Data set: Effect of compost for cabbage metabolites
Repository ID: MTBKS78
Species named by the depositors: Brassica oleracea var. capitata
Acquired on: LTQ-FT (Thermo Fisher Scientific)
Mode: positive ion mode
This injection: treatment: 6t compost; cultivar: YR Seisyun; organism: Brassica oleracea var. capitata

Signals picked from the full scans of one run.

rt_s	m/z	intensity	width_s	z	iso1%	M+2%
933	381.035	2.1e4	9	-	-	-
933	158.081	1.3e4	9	-	-	-
933	195.087	1.2e4	13	-	-	-
933	391.284	1.2e4	27	-	-	-
935	1120.727	3.1e4	112	-	-	-
935	612.288	9.6e3	22	-	-	-
937	470.356	2.4e4	58	-	-	-
937	380.036	1.2e4	22	-	-	-
937	377.032	1.1e4	123	-	-	-
937	117.590	7.9e3	27	-	-	-
937	117.589	7.7e3	25	-	-	-
939	551.351	2.4e4	50	2	74	-
939	541.280	1.9e4	66	-	-	-
939	834.408	7.3e3	24	-	-	-
939	810.954	7.2e3	88	-	-	-
941	426.099	2.9e4	11	-	-	-
941	381.035	2.0e4	19	-	-	-
941	1139.650	1.8e4	89	1	58	-
941	1118.646	1.5e4	132	-	-	-
941	229.154	9.6e3	13	-	-	-
941	1118.764	7.4e3	72	1	109	-
946	1146.752	3.5e4	88	-	-	-
946	818.913	1.7e4	72	-	-	-
946	610.273	1.7e4	195	-	-	-
946	324.207	8.6e3	36	-	-	-
948	294.264	1.4e4	35	-	-	-
948	308.000	1.3e4	19	-	-	-
948	198.185	9.5e3	13	-	-	-
950	189.018	1.0e4	19	-	-	-
950	810.452	8.9e3	82	-	-	-
952	249.206	1.5e4	22	-	-	-
952	224.185	1.3e4	14	-	-	-
952	559.363	8.4e3	83	-	-	-
953	256.174	2.1e4	9	-	-	-
953	117.590	7.0e3	24	-	-	-
955	382.029	1.5e4	21	-	-	-
955	1495.762	1.3e4	38	-	-	-
955	391.284	1.1e4	66	-	-	-
955	142.097	1.0e4	29	-	-	-
955	405.447	9.5e3	112	-	-	-
958	811.919	3.1e4	112	-	-	-
958	284.206	3.0e4	9	-	-	-
958	188.019	1.5e4	98	-	-	-
958	379.029	9.0e3	111	-	-	-
960	342.103	2.1e4	11	-	-	-
960	249.206	1.5e4	23	-	-	-
962	607.264	9.5e3	42	-	-	-
962	610.305	7.7e3	88	-	-	-
962	379.043	7.3e3	21	-	-	-
962	657.265	7.2e3	16	-	-	-
964	1148.759	1.1e4	35	-	-	-
966	324.093	2.7e4	8	-	-	-
966	456.113	2.4e4	15	-	-	-
966	502.148	1.1e4	9	-	-	-
966	392.138	1.0e4	13	-	-	-
966	266.228	8.0e3	114	-	-	-
968	439.087	2.3e4	12	-	-	-
968	392.144	1.8e4	13	-	-	-
970	532.159	3.6e4	11	-	-	-
970	380.037	1.1e4	18	-	-	-
970	1125.684	1.1e4	63	-	-	-
973	195.087	9.6e3	22	-	-	-
973	324.207	9.3e3	25	-	-	-
973	117.590	7.6e3	29	-	-	-
975	1119.649	1.2e4	102	-	-	-
975	834.407	1.1e4	16	-	-	-
975	198.185	1.0e4	49	-	-	-
975	495.114	9.2e3	60	-	-	-
978	294.264	8.7e3	21	-	-	-
978	189.018	8.5e3	28	-	-	-
978	611.214	7.9e3	17	-	-	-
980	308.000	1.0e4	29	-	-	-
980	117.590	7.5e3	17	-	-	-
982	810.874	3.4e4	295	1	25	-
982	188.016	1.4e4	104	-	-	-
982	811.439	7.8e3	26	-	-	-
984	796.888	1.4e4	9	-	-	-
984	405.460	7.1e3	12	-	-	-
987	372.126	2.1e4	20	-	-	-
987	304.646	7.6e3	18	-	-	-
992	612.289	9.8e3	37	-	-	-
994	177.550	1.7e4	9	-	-	-
994	177.548	1.7e4	9	-	-	-
994	294.264	1.4e4	24	-	-	-
996	963.376	3.8e4	13	1	62	-
996	987.462	2.5e4	13	2	103	-
996	382.028	1.6e4	8	-	-	-
996	328.088	1.6e4	8	-	-	-
996	356.110	1.5e4	10	-	-	-
996	425.066	1.2e4	13	-	-	-
998	177.551	2.4e4	10	-	-	-
998	177.549	2.1e4	6	-	-	-
1000	189.018	1.0e4	42	-	-	-
1002	309.997	1.2e4	91	-	-	-
1004	198.185	1.2e4	18	-	-	-
1006	224.185	1.6e4	30	-	-	-
1008	810.373	4.0e4	301	-	-	-
1008	610.260	2.2e4	137	-	-	-
1008	610.296	8.8e3	20	-	-	-
1010	1146.752	2.3e4	17	1	71	34
1010	381.035	2.2e4	23	-	-	-
1010	812.418	1.5e4	11	-	-	-
1010	541.280	1.0e4	20	-	-	-
1010	811.902	8.5e3	20	-	-	-
1010	559.362	7.1e3	16	-	-	-
1012	235.183	3.5e4	13	-	-	-
1015	609.291	3.4e4	426	-	-	-
1015	304.634	1.2e4	20	-	-	-
1015	294.263	9.8e3	26	-	-	-
1015	834.407	9.5e3	14	-	-	-
1015	142.097	7.8e3	13	-	-	-
1017	625.275	1.7e4	25	-	-	-
1019	327.107	1.4e4	7	-	-	-
1019	810.436	1.3e4	142	-	-	-
1019	308.000	1.2e4	33	-	-	-
1019	405.209	8.4e3	20	-	-	-
1019	117.590	7.9e3	8	-	-	-
1022	382.029	1.8e4	43	-	-	-
1024	370.113	4.8e4	18	1	14	-
1024	246.122	4.4e4	10	-	-	-
1024	206.099	3.4e4	8	-	-	-
1024	246.119	2.7e4	10	-	-	-
1024	380.038	1.1e4	12	-	-	-
1026	206.100	4.5e4	6	-	-	-
1026	670.156	2.9e4	10	-	-	-
1026	371.107	2.8e4	6	-	-	-
1026	381.035	2.1e4	21	-	-	-
1026	223.525	1.3e4	21	-	-	-
1026	326.575	1.0e4	8	-	-	-
1029	573.201	4.5e4	8	1	58	-
1029	184.553	2.8e4	8	-	-	-
1029	249.206	2.7e4	10	-	-	-
1029	326.572	2.0e4	10	-	-	-
1029	555.053	1.9e4	23	-	-	-
1029	326.580	1.8e4	10	-	-	-
1029	467.083	1.3e4	16	-	-	-
1029	324.207	1.3e4	16	-	-	-
1031	233.047	2.8e4	12	-	-	-
1031	184.555	2.0e4	14	-	-	-
1031	233.043	1.8e4	10	-	-	-
1031	957.108	1.6e4	8	-	-	-
1031	223.527	1.1e4	59	-	-	-
1032	498.169	4.0e4	8	-	-	-
1032	1185.278	3.9e4	8	-	-	-
1032	1282.261	3.7e4	8	-	-	-
1032	914.103	2.9e4	10	1	40	-
1032	184.556	2.7e4	8	-	-	-
1032	1379.243	2.3e4	8	-	-	-
1032	408.575	2.2e4	8	-	-	-
1032	198.185	2.2e4	18	-	-	-
1032	834.155	1.8e4	10	-	-	-
1032	207.159	1.3e4	21	-	-	-
1032	233.051	1.1e4	12	-	-	-
1032	195.087	8.0e3	71	-	-	-
1034	544.014	4.5e4	18	-	-	-
1034	466.107	4.0e4	16	1	15	31
1034	1034.445	3.6e4	17	2	97	-
1034	817.193	3.1e4	14	-	-	-
1034	737.216	1.9e4	8	-	-	-
1034	931.161	1.9e4	17	-	-	-
1034	467.105	1.2e4	8	-	-	-
1036	948.209	3.5e4	8	-	-	-
1036	233.044	2.0e4	14	-	-	-
1036	1495.765	1.5e4	67	-	-	-
1036	468.076	8.2e3	11	-	-	-
1038	551.853	1.4e4	69	-	-	-
1040	189.018	8.8e3	50	-	-	-
1043	188.016	1.3e4	39	-	-	-
1043	294.263	1.2e4	22	-	-	-
1045	381.035	2.4e4	22	-	-	-
1047	1118.765	9.9e3	15	-	-	-
1050	188.019	1.4e4	39	-	-	-
1051	540.612	3.6e4	28	-	-	-
1051	566.218	1.4e4	9	-	-	-
1051	420.149	1.2e4	9	-	-	-
1056	351.166	3.1e4	9	-	-	-
1056	811.905	1.7e4	9	-	-	-
1056	610.296	1.1e4	26	-	-	-
1056	1121.731	1.1e4	23	-	-	-
1056	610.305	7.3e3	67	-	-	-
1056	469.347	7.2e3	35	-	-	-
1060	382.029	1.7e4	29	-	-	-
1060	1495.769	1.4e4	48	-	-	-
1060	117.590	8.5e3	51	-	-	-
1062	319.144	1.4e4	10	-	-	-
1062	198.185	1.1e4	35	-	-	-
1062	324.207	9.0e3	50	-	-	-
1064	876.259	1.8e4	10	-	-	-
1064	224.185	1.3e4	11	-	-	-
1064	541.281	1.3e4	73	-	-	-
1064	380.037	1.3e4	25	-	-	-
1064	834.406	7.5e3	11	-	-	-
1066	405.208	7.6e3	23	-	-	-
1068	304.634	1.3e4	38	-	-	-
1068	189.018	1.0e4	42	-	-	-
1068	142.097	9.5e3	37	-	-	-
1068	304.645	7.3e3	31	-	-	-
1071	610.274	2.0e4	47	-	-	-
1073	266.232	4.3e4	113	-	-	-
1073	378.039	3.7e4	47	-	-	-
